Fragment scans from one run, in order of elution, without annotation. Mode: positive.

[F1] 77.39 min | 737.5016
Main peaks (over 10%) | 737.5026	90.9772	226.9515	158.9639
Other peaks (up to 10%) | 216.9226	80.9484	198.9745	82.9454	120.9664	339.1565	706.3214	164.0093	256.2242	250.2437	62.9824	362.0136	451.0539	92.8768	73.9688	53.0083	135.9723

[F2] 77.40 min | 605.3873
Main peaks (over 10%) | 605.3869	216.9226
Other peaks (up to 10%) | 90.9772	80.9484	226.9514	158.9642	206.8941	534.6622	128.9534	82.9454	62.9825	349.8143	262.7709

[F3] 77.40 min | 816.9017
Main peaks (over 10%) | 90.9771	495.8898	226.9512	414.8156	496.7684	158.9643	216.9228	400.8022	437.8468	423.8330	448.8221	146.9819	386.7849	420.7905	434.8060	80.9485	481.8750	482.7557	428.8330	388.7997	372.7661	218.9204

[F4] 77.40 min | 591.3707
Main peaks (over 10%) | 591.3715	90.9771
Other peaks (up to 10%) | 226.9519	158.9642	216.9220	80.9482	545.3652	82.9452	423.8842	405.8727	536.6492	387.0136	491.2920	218.9182	71.0860	587.7363	160.8860	55.9289	109.0655	368.8667	123.1496

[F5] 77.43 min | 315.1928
Main peaks (over 10%) | 254.2119	254.2481	269.2667
Other peaks (up to 10%) | 163.0060	102.9484	62.9824	255.2150	144.9947	270.2427	116.9642	218.1907	215.0897	255.2510	84.0813	268.2641	255.1570	270.2704	240.2325	197.9207	70.0658	80.9485	66.9699

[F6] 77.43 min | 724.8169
Main peaks (over 10%) | 468.7386	482.7536	454.7217	90.9771	226.9513	504.7785	562.6910	576.7072	590.7219	556.7177	158.9640	80.9485	542.7088	519.7646	549.8159	548.6785	484.7354	592.7027	544.7902	505.7542	490.7596	518.7921

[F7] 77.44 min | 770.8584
Main peaks (over 10%) | 226.9516	482.7533	496.7700	468.7385	90.9770	158.9640	572.8206	216.9224	516.7584	498.7512	483.7537	307.1332	80.9483
Other peaks (up to 10%) | 497.7712	481.7560	454.7209	558.8059	184.0737	495.7722	578.7969	480.7570	484.7360

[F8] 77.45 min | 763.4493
Main peaks (over 10%) | 198.9742	226.9513	763.4433	90.9770	218.9200	158.9644
Other peaks (up to 10%) | 120.9664	435.1865	164.0080	216.9225	216.9847	487.2415	621.4839	80.9485	299.1946	622.4850	509.2229	82.9455	176.9928	199.9774

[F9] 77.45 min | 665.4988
Main peaks (over 10%) | 148.0133	558.4852	540.4750	130.0029	90.9772	198.9568	559.4875
Other peaks (up to 10%) | 226.9508	541.4771	158.9642	548.6797	216.9221	80.9484	562.6944	549.6755

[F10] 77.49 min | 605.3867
Main peaks (over 10%) | 605.3868	216.9227
Other peaks (up to 10%) | 80.9483	90.9771	226.9511	158.9637	206.8932	128.9534	467.6942	62.9824

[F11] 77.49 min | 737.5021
Main peaks (over 10%) | 737.5029	90.9770	226.9509
Other peaks (up to 10%) | 158.9638	216.9233	80.9485	198.9745	731.6336	62.9827	198.9575	336.9312	164.0092	216.2403	588.7167	82.9458	64.0504	105.0919

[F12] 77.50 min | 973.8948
Main peaks (over 10%) | 226.9513	90.9771	158.9642	216.9221	631.2799	80.9483	630.7819	544.7720	629.7864	545.7692
Other peaks (up to 10%) | 545.2684	630.2834	631.7797	543.7651	82.9452	218.9205	362.9250	826.5356	236.9586	966.2849	643.2169	181.7851

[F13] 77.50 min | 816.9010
Main peaks (over 10%) | 90.9771	495.8884	226.9507	496.7704	158.9641	414.8165	80.9484	216.9229	146.9821	400.8012	386.7857	437.8426	434.8050	420.7902	448.8208	481.8732	423.8330	374.7867	86.0970	69.0706
Other peaks (up to 10%) | 687.4749	120.9666

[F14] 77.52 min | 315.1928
Main peaks (over 10%) | 254.2117	254.2479	269.2668	163.0061
Other peaks (up to 10%) | 144.9951	255.1579	102.9485	116.9640	270.2430	255.2150	197.9201	84.0813	270.2703	62.9824	268.2637	215.0895	90.9771	144.9588	218.1905	85.9459	255.2510

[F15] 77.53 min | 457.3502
Main peaks (over 10%) | 457.3500	129.0523
Other peaks (up to 10%) | 90.9771	294.9555	275.9393	308.9736	250.8938	220.8844	59.0499	80.9485	107.9670	264.9112	312.9679	265.9169	247.9079	261.9233	203.8821	336.8004	57.0706	308.9386	71.0863	349.8073

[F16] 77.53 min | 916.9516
Main peaks (over 10%) | 395.8864	226.9512	409.9015	90.9771	158.9642	381.8701	216.9232	351.8604	337.8436	80.9483	413.8998
Other peaks (up to 10%) | 319.8336	440.7939	456.7873	367.8536	305.8167	146.9819	512.8510	454.8075	365.8715	377.8757	323.8278

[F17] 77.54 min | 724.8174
Main peaks (over 10%) | 468.7386	482.7536	454.7222	90.9771	562.6889	576.7082	504.7784	226.9518	556.7166	590.7209	66.9652	158.9641	544.7905	542.7025	549.8097	484.7374	560.6962	505.7511	548.6766	216.9229	518.7904	502.7451

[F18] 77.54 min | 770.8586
Main peaks (over 10%) | 482.7538	226.9517	496.7697	468.7385	158.9641	90.9770	572.8206	216.9228	498.7494	454.7224	481.7575	516.7585	483.7540
Other peaks (up to 10%) | 497.7716	480.7589	510.7854	307.1344	495.7737	80.9486	558.8040	578.7962	443.1292

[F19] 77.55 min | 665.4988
Main peaks (over 10%) | 148.0134	558.4856	540.4749	130.0029	226.9514	90.9770	559.4877	198.9565	548.6757	541.4802
Other peaks (up to 10%) | 158.9642	80.9485	562.6919	216.9229	549.6751	530.6650	218.9201	534.6633

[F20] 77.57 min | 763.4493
Main peaks (over 10%) | 198.9742	226.9514	763.4426	90.9771	218.9199	164.0082	120.9663
Other peaks (up to 10%) | 158.9641	216.9848	435.1873	80.9484	487.2430	216.9220	621.4864	622.4946	509.2228	299.1960	199.9780	341.3044	82.9457

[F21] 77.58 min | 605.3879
Main peaks (over 10%) | 605.3876	216.9228
Other peaks (up to 10%) | 80.9483	90.9771	226.9516	206.8947	158.9644	534.6601	128.9536	189.0129	358.2746

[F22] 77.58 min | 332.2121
Main peaks (over 10%) | 332.2122	270.2698
Other peaks (up to 10%) | 269.2667	268.2634	98.9845	271.2727	322.9022

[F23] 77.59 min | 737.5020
Main peaks (over 10%) | 737.5026	90.9771	226.9514	158.9641
Other peaks (up to 10%) | 67.0096	80.9484	216.9233	198.9732	218.9202	198.9572	581.3878	606.7217	62.9828	496.7314	294.1364	120.9665	61.0870	306.8108	645.8885	59.0499

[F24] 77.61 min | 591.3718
Main peaks (over 10%) | 591.3714	90.9771
Other peaks (up to 10%) | 80.9485	158.9632	545.3595	226.9502	216.9223	387.0125	82.9452	455.2385	237.0614	50.9701	178.8001	133.0850	227.9949

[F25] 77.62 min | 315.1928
Main peaks (over 10%) | 254.2117	254.2479	269.2667	163.0057
Other peaks (up to 10%) | 102.9485	144.9952	270.2426	255.2145	62.9825	270.2704	116.9640	255.1566	255.2517	70.0657	84.0814	215.0893	90.9771	197.9200	268.2627	218.1904

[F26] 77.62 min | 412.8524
Main peaks (over 10%) | 301.1407	90.9771	80.9484	189.0158	82.9454	171.0052	309.8152	281.8203	158.9640	336.8008	216.9229	275.9381
Other peaks (up to 10%) | 297.8162	220.8837	218.9202	219.8762	208.9126	323.8318	59.0498	308.8074	57.0707	294.9547

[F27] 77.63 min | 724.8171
Main peaks (over 10%) | 482.7535	468.7384	454.7219	90.9771	576.7062	562.6888	504.7757	226.9516	544.7901	484.7351	158.9637	556.7178	505.7437	519.7609	490.7625	440.7065	590.7214	216.9229	592.7047	548.6747	560.6975	518.7911

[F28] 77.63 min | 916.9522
Main peaks (over 10%) | 226.9516	395.8863	409.9032	90.9771	381.8715	216.9224	158.9642	512.8505	454.8060	337.8441	80.9485	456.7888	498.8373	351.8585	319.8341	440.7932
Other peaks (up to 10%) | 427.9132	364.7409	470.8007	484.8167	146.9823	442.7700

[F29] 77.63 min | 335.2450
Main peaks (over 10%) | 274.1931	238.2164	303.1411	90.9771	62.9826	80.9486	219.8748	324.9004	320.9058
Other peaks (up to 10%) | 116.9641	132.9589	163.0058	308.8079	309.8148	103.9563	119.9512	275.1966	144.9589	250.8944	130.9691	102.9484	85.9459

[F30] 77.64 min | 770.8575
Main peaks (over 10%) | 482.7539	226.9517	496.7698	468.7384	90.9771	158.9642	572.8215	516.7624	498.7455	216.9229	307.1351	481.7577	497.7694
Other peaks (up to 10%) | 483.7526	558.8049	454.7205	80.9484	495.7683	530.7748	480.7572	510.7822	578.7970

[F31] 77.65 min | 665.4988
Main peaks (over 10%) | 148.0134	558.4857	540.4752	130.0030	90.9772	559.4896	226.9514
Other peaks (up to 10%) | 198.9569	548.6763	541.4777	80.9485	216.9230	158.9641	530.6664	62.9823	562.6910

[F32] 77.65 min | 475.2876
Main peaks (over 10%) | 475.2811
Other peaks (up to 10%) | 429.2819	339.1577	90.9770	322.9511	80.9484	294.9955	107.0494	149.0602	430.2847	323.9237	294.9600	62.9824	158.9637	308.9725	57.0708	309.8159	325.8400	220.8842	142.9395	276.9835	247.9683

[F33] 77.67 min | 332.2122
Main peaks (over 10%) | 332.2123	270.2698
Other peaks (up to 10%) | 269.2667	268.2635	271.2727	98.9846	322.9023	132.9586	80.9484	131.9877	103.9564

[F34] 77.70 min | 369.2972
Main peaks (over 10%) | 369.2982	90.9771
Other peaks (up to 10%) | 164.9205	344.8625	183.0629	326.8533	232.9068	101.0600	203.8815	80.9485	285.8166	340.9132	308.8438	301.1418	59.0499	307.2441	297.8170	311.0570	57.0708	219.8766	107.9671	322.9027

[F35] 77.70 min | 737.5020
Main peaks (over 10%) | 737.5037	90.9771
Other peaks (up to 10%) | 226.9518	158.9639	216.9240	80.9484	198.9754	82.9456	339.1571	218.9206	560.6971	413.2069	496.7380	399.0162	172.8278	130.0106	62.9511

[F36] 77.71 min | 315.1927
Main peaks (over 10%) | 254.2119	254.2482	269.2668	163.0057
Other peaks (up to 10%) | 102.9484	255.2150	270.2430	116.9639	255.1561	144.9951	197.9201	62.9826	268.2643	84.0813	270.2703	255.2519	215.0895	240.2327	119.9510	90.9771	57.0707	70.0658

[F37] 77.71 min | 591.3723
Main peaks (over 10%) | 591.3714	90.9771
Other peaks (up to 10%) | 226.9515	158.9641	80.9482	216.9220	545.3610	82.9451	395.8840	218.9185	78.9478	273.2702	97.1011	387.0104	266.9604	331.1654	117.9760	62.9824	89.0597	380.7593	76.9337	129.9853

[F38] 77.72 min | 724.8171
Main peaks (over 10%) | 468.7380	482.7536	454.7218	90.9771	576.7064	504.7791	226.9512	562.6892	590.7247	158.9638	216.9218	556.7178	484.7353	502.7432	66.9127	549.8179	505.7529	80.9485	542.7023	544.7921	519.7664	518.7933

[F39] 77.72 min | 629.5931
Main peaks (over 10%) | 268.2633	240.2319	90.9772	226.9513	158.9644	301.2839	301.1411	216.9230	329.3163	80.9483
Other peaks (up to 10%) | 269.2680	218.9206	59.0499

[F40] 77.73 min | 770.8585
Main peaks (over 10%) | 482.7536	226.9516	496.7698	468.7388	90.9771	158.9638	216.9225	572.8210	516.7585	483.7564	498.7501	80.9485	307.1335	454.7225
Other peaks (up to 10%) | 480.7598	481.7591	558.8083	497.7660	495.7740	578.7939	510.7878	443.1273

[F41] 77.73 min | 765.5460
Main peaks (over 10%) | 765.5450	198.9742	90.9771	226.9513	158.9637	691.5014	216.9227	663.5086	80.9485
Other peaks (up to 10%) | 483.2076	66.9932	66.9894	120.9664	164.0082	216.9843	218.9194	176.9915	82.9456	487.2452	534.3025	415.8491	146.9820

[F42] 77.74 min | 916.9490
Main peaks (over 10%) | 395.8864	90.9771	226.9515	409.9022	381.8709	158.9638	337.8449	216.9227	454.8063	440.7935	484.8164	427.9145	80.9483	512.8482	146.9810	367.8541
Other peaks (up to 10%) | 319.8342	396.8903	498.8353	351.8594	456.7887	413.8945

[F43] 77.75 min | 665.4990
Main peaks (over 10%) | 148.0134	558.4854	540.4749	130.0029	90.9771	559.4886	226.9514	198.9566
Other peaks (up to 10%) | 548.6757	158.9637	541.4806	216.9224	80.9484	562.6906	530.6671	218.9210

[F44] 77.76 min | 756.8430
Main peaks (over 10%) | 90.9771	226.9509	688.4843	158.9642	216.9221	80.9483	184.0737
Other peaks (up to 10%) | 82.9453	689.4830	218.9188	482.7550	744.2012	690.3716	468.7376	427.2124	198.9742	279.7233	62.9825	137.0988

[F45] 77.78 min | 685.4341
Main peaks (over 10%) | 685.4355	226.9513	90.9771	216.9225	218.9196	158.9639	80.9484
Other peaks (up to 10%) | 82.9455	208.8914	198.9566	359.0320	164.0088	198.9740	91.0584

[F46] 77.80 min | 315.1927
Main peaks (over 10%) | 254.2119	254.2480	269.2666
Other peaks (up to 10%) | 163.0058	255.2147	102.9485	62.9824	144.9950	270.2429	255.1570	116.9639	270.2711	70.0657	268.2641	215.0896	197.9203	255.2504	84.9381

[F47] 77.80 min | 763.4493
Main peaks (over 10%) | 198.9742	763.4467	226.9516	90.9771	158.9642	120.9663	218.9199
Other peaks (up to 10%) | 164.0084	435.1875	509.2239	216.9850	621.4829	216.9228	487.2426	80.9483	299.1961	622.4877	176.9922

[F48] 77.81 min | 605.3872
Main peaks (over 10%) | 605.3871	216.9230
Other peaks (up to 10%) | 90.9772	80.9484	226.9513	158.9638	206.8944	82.9454	545.3537	196.8640	502.2042	313.2821	127.9402	90.0018	380.9999	175.8749

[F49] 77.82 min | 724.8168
Main peaks (over 10%) | 482.7547	468.7384	454.7227	90.9771	576.7060	226.9510	562.6945	590.7253	504.7789	158.9642	556.7192	519.7632	518.7918	484.7273	549.8112	542.7021	544.7899	502.7448	440.7069	592.6981	80.9484	548.6755

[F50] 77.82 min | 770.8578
Main peaks (over 10%) | 482.7537	226.9517	496.7702	468.7386	90.9771	158.9644	572.8209	216.9229	498.7486	516.7580	454.7262	307.1361	558.8042
Other peaks (up to 10%) | 481.7599	483.7548	443.1299	510.7820	497.7661	578.7947	495.7735	80.9484	480.7554

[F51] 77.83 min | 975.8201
Main peaks (over 10%) | 90.9770	226.9513	631.7780	632.2779	546.2683	545.7692	546.7671	632.7743	158.9640	631.2795	545.2689	216.9231	633.2742	544.7716	630.7778	80.9484	547.2679	687.4823	266.9832
Other peaks (up to 10%) | 547.7612	633.7701	82.9456

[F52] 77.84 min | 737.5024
Main peaks (over 10%) | 737.5028	90.9771	226.9510
Other peaks (up to 10%) | 158.9640	216.9238	80.9485	198.9744	198.9576	120.9665	62.9824	82.9453	339.1593	237.1887	272.1948	119.0247	95.0597	111.8769	66.9183

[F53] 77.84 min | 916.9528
Main peaks (over 10%) | 395.8863	226.9512	90.9771	409.9017	381.8702	158.9637	216.9223	512.8511	337.8438	440.7915	351.8613	80.9485	470.8035	454.8097	319.8344
Other peaks (up to 10%) | 367.8552	468.8283	364.8681	526.8661	499.8418	413.8981	427.9150

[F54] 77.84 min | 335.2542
Main peaks (over 10%) | 274.1933	238.2165	303.1415	62.9825	90.9771	80.9484	335.2555	324.8995	219.8757
Other peaks (up to 10%) | 320.9074	131.9875	275.1963	163.0058	102.9485	309.8134	308.8083	116.9641	82.9454	85.9459	103.9565	119.9511	236.8782

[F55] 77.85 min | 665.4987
Main peaks (over 10%) | 148.0133	558.4855	540.4753	130.0029	226.9517	90.9771	198.9566	548.6760	559.4888	541.4797
Other peaks (up to 10%) | 158.9642	216.9230	80.9484	62.9824	562.6882	549.6743	530.6654

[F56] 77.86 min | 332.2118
Main peaks (over 10%) | 332.2123	270.2699
Other peaks (up to 10%) | 269.2668	268.2635	98.9846	271.2722	322.9024

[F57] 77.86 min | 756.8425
Main peaks (over 10%) | 90.9771	688.4832	226.9516	158.9644	216.9221	80.9483	184.0735	689.4879
Other peaks (up to 10%) | 82.9454	687.4798	468.7389	300.8984	447.9845	81.0707	389.4243	172.0057	62.9824	86.0971

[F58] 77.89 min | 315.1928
Main peaks (over 10%) | 254.2117	254.2479	269.2666
Other peaks (up to 10%) | 163.0058	270.2427	102.9484	255.2151	255.1575	116.9641	268.2640	144.9951	84.0813	62.9824	270.2703	197.9205	240.2323	255.2515	145.9670

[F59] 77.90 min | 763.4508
Main peaks (over 10%) | 198.9742	763.4471	226.9514	90.9771	158.9641	435.1884	164.0080	218.9200	120.9664	216.9844
Other peaks (up to 10%) | 621.4849	216.9226	487.2405	80.9484	622.4875	509.2244	299.1961	176.9924	82.9456

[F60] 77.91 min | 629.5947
Main peaks (over 10%) | 268.2633	240.2321	90.9771	226.9519	158.9640	301.2851	80.9483	216.9231	301.1410	329.3174
Other peaks (up to 10%) | 82.9454	241.2367	59.0500	62.9823	218.9205	57.0706	269.2656	397.9485	57.0347	237.1924

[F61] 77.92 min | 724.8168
Main peaks (over 10%) | 468.7382	482.7543	454.7219	90.9770	504.7801	576.7061	562.6910	590.7236	556.7169	226.9517	519.7632	549.8143	542.7048	544.7869	505.7458	548.6746	80.9486	484.7315	158.9643	481.7584	518.7905	526.7062

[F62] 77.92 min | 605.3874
Main peaks (over 10%) | 605.3876	216.9226
Other peaks (up to 10%) | 90.9771	80.9485	158.9643	226.9514	206.8939	82.9450	128.9536	550.6722	602.4728	534.6558	62.9824	104.9926	338.0646

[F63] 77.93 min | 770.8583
Main peaks (over 10%) | 482.7539	226.9519	496.7704	468.7386	90.9771	158.9641	572.8209	216.9226	498.7506	307.1353	516.7587
Other peaks (up to 10%) | 80.9482	495.7737	454.7210	483.7557	481.7602	184.0735	497.7693	510.7874	467.7442	558.8062	494.7747

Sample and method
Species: Vulcanidas insolatus
MS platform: Q Exactive
Preparation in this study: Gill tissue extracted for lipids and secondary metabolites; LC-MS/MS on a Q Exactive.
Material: gill tissue
Study: Bathymodiolus comp
Repository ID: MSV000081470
